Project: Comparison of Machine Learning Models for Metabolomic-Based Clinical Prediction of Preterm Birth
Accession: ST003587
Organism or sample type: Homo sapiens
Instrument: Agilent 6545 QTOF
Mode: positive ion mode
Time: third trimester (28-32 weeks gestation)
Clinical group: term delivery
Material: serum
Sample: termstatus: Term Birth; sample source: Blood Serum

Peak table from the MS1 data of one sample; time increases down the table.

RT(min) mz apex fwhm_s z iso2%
5.50 343.172 2.2e3 4 1 -
5.50 191.068 1.5e3 3 - -
5.50 386.240 7.2e2 3 - -
5.50 182.190 5.3e2 4 - -
5.50 406.248 1.6e3 8 - -
5.50 125.095 4.7e2 5 - -
5.51 211.094 1.9e3 3 - -
5.51 233.075 1.5e3 4 - -
5.51 171.102 9.9e2 4 - -
5.51 208.086 6.2e2 3 - -
5.51 165.067 4.9e2 5 - -
5.51 309.166 4.5e2 7 - -
5.51 134.547 2.8e3 4 - -
5.51 273.169 2.6e3 3 1 -
5.51 284.057 9.4e2 4 - -
5.51 214.143 7.7e2 3 - -
5.52 227.059 1.3e3 4 - -
5.52 400.289 4.9e2 7 - -
5.53 567.333 1.5e3 7 1 -
5.54 223.093 1.1e3 4 - -
5.54 215.127 1.1e3 3 - -
5.54 497.308 8.0e2 5 - -
5.54 233.138 6.5e2 3 - -
5.54 830.512 5.0e2 3 - -
5.54 299.182 1.0e3 7 - -
5.54 375.198 6.9e2 10 - -
5.54 156.559 5.1e2 4 - -
5.55 277.102 6.3e2 4 - -
5.57 225.146 1.2e3 4 - -
5.57 403.229 6.0e2 10 - -
5.57 160.991 7.3e2 3 - -
5.58 269.136 2.6e3 6 - -
5.58 101.060 1.7e3 6 - -
5.58 217.989 1.2e3 3 - -
5.58 241.140 5.7e2 8 - -
5.58 234.992 5.2e2 3 - -
5.59 283.151 1.7e3 4 - -
5.59 179.002 9.5e2 3 - -
5.59 239.125 1.2e3 6 - -
5.59 137.054 6.5e2 6 - -
